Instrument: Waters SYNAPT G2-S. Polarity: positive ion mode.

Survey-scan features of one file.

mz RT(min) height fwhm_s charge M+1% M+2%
283.068 1.07 6.9e2 5 - - -
348.052 1.07 6.5e2 15 - - -
121.065 1.07 5.7e2 4 - - -
271.075 1.07 4.5e2 9 - - -
108.045 1.08 5.4e3 5 - - -
616.257 1.08 3.0e3 5 1 24 -
186.076 1.08 2.7e3 6 - - -
159.150 1.08 2.2e3 5 - - -
144.066 1.08 1.7e3 7 - - -
159.074 1.08 1.0e3 5 - - -
142.123 1.08 9.5e2 5 - - -
150.103 1.08 7.8e2 4 - - -
202.107 1.08 6.0e2 11 - - -
472.205 1.08 5.3e2 5 - - -
127.039 1.11 4.5e3 6 - - -
110.061 1.11 4.2e3 6 - - -
132.102 1.11 4.0e3 7 - - -
168.065 1.11 3.5e3 7 - - -
422.196 1.11 3.4e3 5 - - -
233.114 1.11 2.6e3 10 - - -
416.178 1.11 1.6e3 4 - - -
122.024 1.11 1.6e3 6 - - -
407.115 1.11 1.1e3 4 - - -
229.065 1.11 1.0e3 10 - - -
135.056 1.11 9.0e2 5 - - -
169.008 1.11 8.9e2 4 - - -
136.015 1.11 7.1e2 5 - - -
159.028 1.11 4.8e2 10 - - -
181.060 1.11 4.2e2 9 - - -
303.112 1.13 7.4e3 5 1 13 -
195.077 1.13 4.8e3 3 - - -
158.081 1.13 3.4e3 5 - - -
343.161 1.13 2.6e3 6 - - -
302.182 1.13 2.3e3 5 - - -
187.108 1.13 1.9e3 11 - - -
237.018 1.13 1.7e3 4 - - -
244.129 1.13 1.2e3 4 - - -
421.085 1.13 9.6e2 5 - - -
207.077 1.13 8.2e2 9 - - -
325.093 1.13 7.1e2 4 - - -
143.033 1.13 5.0e2 6 - - -
435.207 1.13 3.8e2 6 - - -
230.114 1.15 5.0e3 3 - - -
261.098 1.15 3.7e3 3 - - -
100.076 1.15 2.5e3 14 - - -
126.055 1.15 1.9e3 7 - - -
212.053 1.15 1.1e3 9 - - -
143.082 1.15 9.3e2 7 - - -
249.134 1.15 8.8e2 6 - - -
146.081 1.15 6.4e2 8 - - -
297.055 1.15 5.0e2 4 - - -
976.384 1.15 4.9e2 4 - - -
221.129 1.15 4.1e2 12 - - -
176.038 1.16 2.1e3 5 - - -
208.100 1.16 1.9e3 6 - - -
210.076 1.16 1.9e3 5 - - -
198.124 1.16 1.4e3 8 - - -
382.074 1.16 1.3e3 7 - - -
283.140 1.16 1.2e3 5 - - -
224.129 1.16 1.1e3 4 - - -
251.103 1.16 1.1e3 8 - - -
103.009 1.16 7.2e2 12 - - -
222.077 1.16 6.7e2 6 - - -
362.048 1.16 4.2e2 10 - - -
145.050 1.18 5.7e3 5 - - -
148.040 1.18 5.6e3 4 - - -
359.037 1.18 3.8e3 5 1 16 -
193.100 1.18 3.3e3 3 - - -
258.134 1.18 2.6e3 8 - - -
191.121 1.18 2.3e3 3 - - -
127.123 1.18 2.1e3 3 - - -
230.139 1.18 1.9e3 9 - - -
375.114 1.18 1.8e3 3 - - -
167.032 1.18 1.4e3 6 - - -
282.145 1.18 1.2e3 3 - - -
131.004 1.18 1.1e3 13 - - -
301.086 1.18 1.1e3 6 - - -
164.035 1.18 8.0e2 5 - - -
456.711 1.18 7.9e2 5 - - -
243.145 1.18 6.0e2 6 - - -
261.144 1.18 4.8e2 6 - - -
263.106 1.18 4.0e2 9 - - -
232.062 1.18 3.9e2 13 - - -
199.108 1.20 7.4e3 4 - - -
160.097 1.20 7.3e3 4 - - -
215.139 1.20 5.4e3 4 - - -
182.080 1.20 4.6e3 5 - - -
115.087 1.20 3.4e3 4 - - -
382.151 1.20 2.5e3 3 - - -
200.104 1.20 2.3e3 4 - - -
302.067 1.20 1.8e3 5 - - -
171.113 1.20 1.8e3 3 - - -
242.114 1.20 1.7e3 6 - - -
129.103 1.20 1.6e3 6 - - -
221.081 1.20 1.2e3 3 - - -
432.149 1.20 1.1e3 4 - - -
124.076 1.20 1.0e3 5 - - -
237.088 1.20 8.7e2 4 - - -
206.117 1.20 8.6e2 5 - - -
204.124 1.20 8.6e2 6 - - -
